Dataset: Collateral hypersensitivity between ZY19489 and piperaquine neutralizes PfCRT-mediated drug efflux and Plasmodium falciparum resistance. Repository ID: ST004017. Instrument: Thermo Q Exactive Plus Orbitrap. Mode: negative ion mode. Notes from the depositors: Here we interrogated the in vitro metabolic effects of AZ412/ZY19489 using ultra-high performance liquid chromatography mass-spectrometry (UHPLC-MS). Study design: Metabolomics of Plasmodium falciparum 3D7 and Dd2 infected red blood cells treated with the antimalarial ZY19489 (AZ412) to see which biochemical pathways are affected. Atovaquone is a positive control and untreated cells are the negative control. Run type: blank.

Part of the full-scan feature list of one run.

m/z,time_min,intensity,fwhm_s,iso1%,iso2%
412.271,20.42,4.3e5,9,21,-
387.243,20.42,3.4e5,10,-,-
446.292,20.42,3.3e5,9,-,-
385.344,20.42,2.6e5,8,-,-
277.229,20.42,2.0e5,5,-,-
405.253,20.42,1.6e5,9,-,-
380.292,20.42,1.2e5,6,-,-
389.240,20.42,9.8e4,8,-,-
286.239,20.42,9.2e4,9,-,-
487.318,20.42,9.1e4,34,-,-
521.360,20.42,6.6e4,4,-,-
413.104,20.43,4.4e5,5,20,-
434.255,20.43,2.2e5,7,-,-
459.203,20.43,1.3e5,10,-,-
484.449,20.43,9.9e4,5,-,-
414.242,20.43,8.5e4,6,-,-
470.369,20.43,6.5e4,12,-,-
448.272,20.44,6.7e4,10,-,-
268.156,20.45,1.1e5,11,-,-
447.295,20.45,1.0e5,6,-,-
462.287,20.45,8.0e4,58,-,-
330.265,20.45,7.5e4,5,-,-
313.222,20.45,7.3e4,4,-,-
478.337,20.45,6.8e4,4,-,-
359.271,20.45,6.8e4,4,-,-
411.259,20.45,6.3e4,6,-,-
390.266,20.46,4.0e5,13,23,-
537.428,20.46,2.9e5,4,33,-
309.255,20.46,2.8e5,6,-,-
302.190,20.46,1.7e5,5,-,-
426.242,20.46,1.5e5,6,-,-
345.232,20.46,1.4e5,4,-,-
443.313,20.46,1.3e5,40,-,-
347.211,20.46,1.3e5,5,-,-
492.334,20.46,1.2e5,5,-,-
257.213,20.46,1.1e5,7,-,-
519.345,20.46,8.9e4,82,-,-
441.407,20.46,8.8e4,10,-,-
509.324,20.46,8.7e4,41,-,-
398.311,20.46,8.3e4,7,-,-
771.520,20.46,7.3e4,65,-,-
312.266,20.46,7.2e4,3,-,-
375.236,20.47,2.9e5,5,-,-
308.200,20.47,1.1e5,4,-,-
388.282,20.47,7.1e4,4,-,-
453.261,20.47,6.8e4,3,-,-
451.290,20.47,6.2e4,3,-,-
424.271,20.48,4.1e5,9,29,-
401.281,20.48,1.3e5,29,-,-
624.497,20.48,8.7e4,3,-,-
382.280,20.48,8.0e4,5,-,-
350.254,20.48,5.8e4,4,-,-
439.274,20.49,4.7e5,5,28,30
403.297,20.49,2.9e5,6,29,-
466.293,20.49,2.0e5,5,-,-
436.271,20.49,1.7e5,66,-,-
481.365,20.49,1.5e5,7,-,-
399.360,20.49,8.3e4,8,-,-
580.434,20.49,7.4e4,5,-,-
356.264,20.49,6.4e4,5,-,-
431.313,20.49,6.4e4,4,-,-
371.292,20.50,3.9e5,14,20,-
416.277,20.50,3.6e5,6,-,-
461.303,20.50,3.5e5,7,34,-
455.350,20.50,2.0e5,13,-,-
383.329,20.50,1.6e5,5,-,-
401.266,20.50,1.1e5,6,-,-
474.263,20.50,7.5e4,6,-,-
267.197,20.50,7.4e4,3,-,-
528.352,20.50,6.4e4,3,-,-
359.292,20.50,6.1e4,6,-,-
443.277,20.50,5.7e4,5,-,-
451.355,20.51,2.0e5,10,-,-
529.348,20.51,1.5e5,6,-,-
505.329,20.51,1.3e5,60,-,-
630.561,20.51,9.1e4,9,-,-
346.224,20.51,8.9e4,6,-,-
387.266,20.51,6.9e4,35,-,-
459.300,20.51,6.8e4,3,-,-
437.339,20.52,2.7e5,7,27,-
337.323,20.52,9.5e4,9,-,-
444.309,20.52,9.2e4,16,-,-
442.337,20.52,7.0e4,8,-,-
398.256,20.53,2.4e5,12,-,-
277.181,20.53,1.5e5,7,-,-
489.298,20.53,6.0e4,6,-,-
392.282,20.53,5.8e4,5,-,-
360.219,20.54,1.7e5,10,-,-
305.176,20.54,1.7e5,5,-,-
410.303,20.54,8.8e4,14,-,-
466.318,20.54,7.9e4,13,-,-
407.269,20.54,7.3e4,7,-,-
419.256,20.54,6.8e4,11,-,-
444.390,20.54,6.6e4,3,-,-
416.302,20.54,1.8e5,6,-,-
398.275,20.54,8.8e4,21,-,-
486.428,20.54,7.2e4,3,-,-
393.248,20.55,7.1e4,6,-,-
257.166,20.56,9.7e4,5,-,-
262.182,20.57,4.1e5,5,18,-
466.366,20.57,2.9e5,5,29,-
297.255,20.57,1.5e5,6,-,-
333.232,20.57,1.4e5,5,-,-
377.240,20.57,7.8e4,5,-,-
442.374,20.57,6.9e4,9,-,-
544.470,20.57,6.8e4,9,-,-
350.254,20.57,5.9e4,3,-,-
391.297,20.57,5.7e4,5,-,-
465.334,20.58,5.3e5,9,25,-
307.159,20.58,5.1e5,4,15,-
385.272,20.58,4.2e5,6,16,-
420.276,20.58,3.8e5,16,28,-
422.292,20.58,3.2e5,23,27,-
339.266,20.58,2.7e5,6,-,-
375.243,20.58,2.6e5,5,-,-
408.259,20.58,1.6e5,5,-,-
441.290,20.58,1.1e5,6,-,-
457.329,20.58,1.1e5,14,-,-
486.392,20.58,9.5e4,12,-,-
525.428,20.58,9.3e4,12,-,-
324.255,20.58,8.9e4,30,-,-
407.263,20.58,8.9e4,8,-,-
360.255,20.58,8.6e4,5,-,-
415.261,20.58,7.0e4,28,-,-
671.467,20.58,6.7e4,3,-,-
482.397,20.58,6.2e4,4,-,-
398.292,20.59,2.4e5,20,-,-
491.313,20.59,1.2e5,49,-,-
364.261,20.59,9.9e4,5,-,-
694.958,20.59,9.1e4,3,-,-
436.319,20.59,8.9e4,32,-,-
468.309,20.59,7.4e4,6,-,-
381.313,20.59,7.4e4,9,-,-
372.232,20.59,6.9e4,6,-,-
442.293,20.59,6.4e4,8,-,-
441.253,20.59,5.8e4,5,-,-
448.308,20.59,5.6e4,5,-,-
336.255,20.60,3.8e5,12,20,-
422.340,20.60,3.0e5,5,29,-
298.239,20.60,2.3e5,8,-,-
335.211,20.60,1.9e5,10,-,-
494.397,20.60,1.8e5,9,30,-
482.313,20.60,1.2e5,6,-,-
414.334,20.60,1.2e5,5,-,-
417.298,20.60,1.0e5,15,-,-
508.413,20.60,9.5e4,6,-,-
458.269,20.60,7.0e4,5,-,-
321.227,20.60,7.0e4,12,-,-
496.340,20.60,6.4e4,37,-,-
510.428,20.60,6.4e4,5,-,-
271.192,20.60,5.7e4,3,-,-
255.197,20.60,5.7e4,3,-,-
405.313,20.61,2.4e5,9,-,-
315.255,20.61,1.1e5,5,-,-
337.209,20.61,6.3e4,3,-,-
300.238,20.61,6.1e4,3,-,-
302.213,20.62,6.2e4,3,-,-
426.243,20.63,1.2e5,8,-,-
426.323,20.63,6.6e4,8,-,-
451.291,20.63,6.2e4,7,-,-
297.153,20.64,4.1e5,7,18,-
554.527,20.64,3.1e5,7,35,-
400.308,20.64,1.1e5,15,-,-
380.293,20.64,7.2e4,5,-,-
468.297,20.64,6.5e4,20,-,-
263.038,20.64,5.8e4,19,-,-
464.302,20.65,4.3e5,6,27,-
467.277,20.65,2.1e5,5,-,-
363.266,20.65,1.4e5,10,-,-
368.245,20.66,5.3e5,6,20,-
440.258,20.66,4.0e5,5,32,34
374.234,20.66,2.4e5,6,35,-
254.177,20.66,2.3e5,5,-,-
491.350,20.66,1.3e5,60,-,-
267.216,20.66,9.7e4,12,-,-
352.214,20.66,9.5e4,5,-,-
410.365,20.66,8.5e4,10,-,-
441.371,20.67,2.7e5,14,-,-
415.355,20.67,2.1e5,8,-,-
439.355,20.67,2.1e5,8,29,-
372.276,20.67,1.5e5,10,-,-
537.392,20.67,1.2e5,8,-,-
517.440,20.67,8.0e4,11,-,-
407.365,20.67,7.7e4,15,-,-
429.277,20.67,6.7e4,29,-,-
381.349,20.67,6.0e4,4,-,-
378.229,20.68,4.5e5,6,24,-
254.249,20.68,2.8e5,5,-,-
267.197,20.68,1.2e5,6,-,-
313.182,20.68,1.1e5,5,-,-
326.198,20.68,1.1e5,6,-,-
429.326,20.68,1.1e5,6,-,-
507.344,20.68,1.0e5,87,-,-
483.381,20.68,7.4e4,15,-,-
295.240,20.68,7.3e4,8,-,-
480.317,20.68,7.0e4,46,-,-
424.291,20.68,6.6e4,9,-,-
540.475,20.68,6.4e4,5,-,-
329.282,20.68,6.2e4,2,-,-
359.292,20.68,5.9e4,5,-,-
